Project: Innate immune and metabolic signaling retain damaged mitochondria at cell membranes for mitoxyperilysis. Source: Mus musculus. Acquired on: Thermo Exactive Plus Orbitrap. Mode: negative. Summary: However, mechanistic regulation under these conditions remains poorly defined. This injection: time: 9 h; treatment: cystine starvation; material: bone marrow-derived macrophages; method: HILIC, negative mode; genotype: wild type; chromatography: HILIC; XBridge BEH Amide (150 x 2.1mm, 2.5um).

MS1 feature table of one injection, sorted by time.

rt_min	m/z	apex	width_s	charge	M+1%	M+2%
16.91	169.0119	4.3e5	14	-	-	-
16.91	330.0806	4.2e5	9	-	-	-
16.91	497.0240	3.5e5	9	-	-	-
16.91	800.1204	2.8e5	9	-	-	-
16.91	147.9465	2.2e5	14	-	-	-
16.91	311.0361	1.9e5	9	-	-	-
16.91	140.0088	1.5e5	18	-	-	-
16.91	292.0104	1.5e5	18	-	-	-
16.91	65.0837	1.0e5	25	-	-	-
16.91	386.8266	9.1e4	23	-	-	-
16.91	226.0276	8.2e4	23	-	-	-
16.91	141.0457	7.0e4	28	-	-	-
16.91	304.8834	6.8e4	30	-	-	-
16.94	401.0416	2.5e5	14	-	-	-
16.94	61.9878	2.3e5	9	-	-	-
16.94	140.9831	9.2e4	44	-	-	-
16.94	342.2004	8.2e4	57	-	-	-
16.94	555.0426	7.1e4	11	-	-	-
16.94	374.0055	7.0e4	30	-	-	-
16.98	510.0112	2.7e5	9	-	-	-
16.98	392.0081	1.8e5	9	-	-	-
17.02	651.1083	5.5e5	9	-	-	-
17.02	569.1047	5.2e5	9	-	-	-
17.02	487.1005	5.0e5	11	-	-	-
17.02	733.1120	4.3e5	9	-	-	-
17.02	405.0978	4.2e5	9	-	-	-
17.02	815.1162	3.6e5	7	-	-	-
17.02	174.0408	2.2e5	23	-	-	-
17.02	129.0922	1.5e5	25	-	-	-
17.06	194.0547	9.9e5	11	-	-	-
17.06	434.0301	9.8e5	9	-	-	-
17.06	598.0366	9.0e5	11	-	-	-
17.06	213.0624	9.0e5	9	-	-	-
17.06	680.0420	8.3e5	11	-	-	-
17.06	352.0270	7.0e5	9	-	-	-
17.06	190.0179	4.7e5	9	-	-	-
17.06	140.9992	4.6e5	32	-	-	-
17.06	259.1299	3.7e5	16	-	-	-
17.06	444.0588	3.5e5	9	-	-	-
17.06	608.0653	3.0e5	16	-	-	-
17.06	145.9990	2.9e5	11	-	-	-
17.06	526.0616	2.9e5	9	-	-	-
17.06	231.9784	2.5e5	25	-	-	-
17.06	270.0236	2.5e5	9	-	-	-
17.06	377.0685	1.8e5	9	-	-	-
17.06	101.0608	1.8e5	14	-	-	-
17.06	89.0373	8.9e4	9	-	-	-
17.06	117.0193	7.6e4	9	-	-	-
17.10	762.0460	4.4e5	11	-	-	-
17.10	844.0500	3.3e5	11	-	-	-
17.10	140.9731	2.8e5	46	-	-	-
17.10	131.0592	2.5e5	7	-	-	-
17.10	313.9817	1.8e5	9	-	-	-
17.13	292.1664	8.5e5	9	-	-	-
17.13	193.0653	7.5e5	9	-	-	-
17.13	374.1695	6.7e5	9	-	-	-
17.13	230.1145	6.3e5	9	-	-	-
17.13	275.0683	4.6e5	9	-	-	-
17.13	565.0485	2.4e5	18	-	-	-
17.13	283.2641	7.5e4	25	-	-	-
17.17	867.0253	4.2e5	32	-	-	-
17.17	477.9875	3.9e5	48	-	-	-
17.17	365.1353	2.9e5	9	-	-	-
17.17	482.9800	2.1e5	16	-	-	-
17.17	724.9963	1.8e5	27	-	-	-
17.21	208.9310	2.4e5	7	-	-	-
17.21	61.9878	2.2e5	28	-	-	-
17.21	826.5254	1.9e5	16	-	-	-
17.25	391.5715	8.0e5	9	-	-	-
17.25	472.0364	6.1e5	94	-	-	-
17.25	421.0818	5.3e5	9	-	-	-
17.25	585.0882	4.1e5	7	-	-	-
17.25	316.0397	3.3e5	9	-	-	-
17.25	61.2273	2.3e5	23	-	-	-
17.25	97.0268	2.1e5	14	-	-	-
17.25	395.9849	1.7e5	53	-	-	-
17.29	451.0922	8.9e5	11	-	-	-
17.29	856.0830	8.1e5	18	-	-	-
17.29	533.0947	6.0e5	7	-	-	-
17.29	161.0567	5.7e5	9	-	-	-
17.29	198.0497	5.4e5	9	-	-	-
17.29	503.0845	4.8e5	7	-	-	-
17.29	131.0463	3.6e5	9	-	-	-
17.29	280.0523	2.5e5	7	-	-	-
17.29	444.0589	2.5e5	9	-	-	-
17.29	744.0166	2.4e5	16	-	-	-
17.29	319.0388	2.4e5	23	-	-	-
17.29	702.0287	2.2e5	14	-	-	-
17.29	203.0287	1.9e5	18	-	-	-
17.29	141.0407	1.6e5	16	-	-	-
17.29	65.0839	1.4e5	44	-	-	-
17.29	121.7288	5.4e4	37	-	-	-
17.32	195.0438	8.2e5	9	-	-	-
17.32	554.0405	8.0e5	48	-	-	-
17.32	253.1305	7.3e5	9	-	-	-
17.32	347.0592	4.9e5	28	-	-	-
17.32	696.0528	4.4e5	16	-	-	-
17.32	195.0510	4.1e5	14	-	-	-
17.32	480.0006	3.5e5	14	-	-	-
17.32	233.9917	2.0e5	11	-	-	-
